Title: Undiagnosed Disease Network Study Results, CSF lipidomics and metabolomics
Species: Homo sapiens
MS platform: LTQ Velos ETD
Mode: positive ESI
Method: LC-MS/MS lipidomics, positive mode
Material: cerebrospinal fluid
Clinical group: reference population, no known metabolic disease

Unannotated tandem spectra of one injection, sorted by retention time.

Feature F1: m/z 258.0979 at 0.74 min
- 86.102 [218]
- 106.103 [163]
- 109.141 [188]
- 151.042 [108]
- 156.924 [391]
- 159.021 [474]
- 172.849 [541]
- 174.051 [493]
- 184.077 [140]
- 186.188 [247]
- 189.948 [292]
- 198.020 [499]
- 199.113 [370]
- 212.180 [331]
- 214.041 [139]
- 217.057 [582]
- 223.279 [249]
- 230.290 [399]
- 240.204 [999]
- 241.176 [958]
- 247.184 [498]
- 248.110 [456]

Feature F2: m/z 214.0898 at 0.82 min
- 81.002 [190]
- 87.937 [152]
- 97.015 [144]
- 107.143 [256]
- 117.033 [539]
- 122.103 [165]
- 123.151 [83]
- 128.122 [114]
- 132.087 [70]
- 139.973 [108]
- 141.097 [117]
- 150.179 [100]
- 157.095 [96]
- 158.180 [731]
- 172.989 [198]
- 179.207 [300]
- 185.151 [75]
- 195.139 [448]
- 196.164 [999]
- 197.236 [694]
- 198.023 [69]

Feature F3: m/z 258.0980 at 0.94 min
- 111.146 [98]
- 147.998 [42]
- 155.200 [46]
- 157.195 [94]
- 173.030 [153]
- 182.195 [73]
- 197.114 [48]
- 198.002 [110]
- 198.861 [72]
- 201.154 [107]
- 213.141 [51]
- 214.013 [63]
- 216.161 [74]
- 216.795 [117]
- 221.272 [42]
- 228.229 [93]
- 230.030 [87]
- 240.228 [328]
- 241.296 [999]

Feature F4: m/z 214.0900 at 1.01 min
- 72.096 [150]
- 85.052 [53]
- 97.116 [44]
- 114.922 [79]
- 116.007 [65]
- 142.097 [49]
- 152.883 [61]
- 154.138 [244]
- 156.100 [72]
- 158.112 [323]
- 172.179 [139]
- 172.960 [247]
- 178.150 [101]
- 196.224 [999]

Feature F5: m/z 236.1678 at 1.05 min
- 104.018 [999]
- 159.039 [65]
- 171.121 [145]
- 218.086 [158]

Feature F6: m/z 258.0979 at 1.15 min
- 109.117 [65]
- 131.038 [41]
- 139.148 [57]
- 166.175 [98]
- 173.096 [62]
- 186.162 [85]
- 198.102 [130]
- 200.016 [181]
- 211.170 [97]
- 212.222 [50]
- 215.079 [50]
- 216.155 [143]
- 217.185 [78]
- 219.995 [61]
- 241.159 [999]

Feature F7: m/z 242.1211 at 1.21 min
- 80.986 [382]
- 165.112 [102]
- 178.094 [42]
- 179.012 [232]
- 182.139 [999]
- 183.131 [145]
- 184.027 [60]
- 185.094 [60]
- 186.199 [145]
- 197.887 [49]
- 199.091 [503]
- 200.032 [476]
- 200.887 [70]
- 206.104 [67]
- 207.038 [135]
- 214.121 [234]
- 216.187 [161]
- 224.175 [839]
- 225.185 [384]

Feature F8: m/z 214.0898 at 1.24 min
- 58.027 [107]
- 142.142 [113]
- 152.170 [60]
- 157.168 [393]
- 170.132 [119]
- 172.018 [90]
- 172.940 [189]
- 179.155 [124]
- 186.127 [186]
- 196.063 [649]
- 197.113 [999]

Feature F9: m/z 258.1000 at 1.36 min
- 108.077 [104]
- 145.992 [62]
- 152.994 [55]
- 156.041 [49]
- 160.183 [57]
- 172.986 [125]
- 186.223 [45]
- 198.091 [205]
- 198.996 [210]
- 200.001 [91]
- 212.017 [51]
- 213.088 [234]
- 216.049 [113]
- 216.882 [125]
- 222.820 [160]
- 226.127 [162]
- 230.120 [44]
- 235.030 [69]
- 236.860 [112]
- 240.145 [393]
- 241.285 [413]
- 258.100 [999]

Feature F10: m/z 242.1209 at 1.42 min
- 81.067 [385]
- 127.917 [84]
- 141.176 [79]
- 144.986 [92]
- 156.928 [96]
- 164.098 [58]
- 165.111 [49]
- 170.010 [112]
- 180.055 [69]
- 181.837 [524]
- 183.175 [439]
- 196.179 [287]
- 197.983 [74]
- 200.924 [163]
- 205.967 [117]
- 207.015 [232]
- 214.068 [270]
- 214.951 [54]
- 215.972 [150]
- 217.025 [120]
- 224.178 [999]
- 225.004 [195]

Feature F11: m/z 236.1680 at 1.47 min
- 104.126 [999]
- 159.089 [114]
- 171.224 [109]
- 218.160 [236]

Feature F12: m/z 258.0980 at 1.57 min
- 82.986 [138]
- 145.050 [71]
- 157.975 [190]
- 168.075 [122]
- 170.009 [161]
- 172.154 [86]
- 173.168 [146]
- 176.133 [78]
- 183.960 [98]
- 185.974 [228]
- 196.173 [254]
- 196.908 [57]
- 198.212 [62]
- 199.164 [267]
- 199.883 [458]
- 202.137 [224]
- 211.988 [563]
- 213.006 [99]
- 217.004 [496]
- 223.257 [88]
- 227.260 [94]
- 241.144 [999]
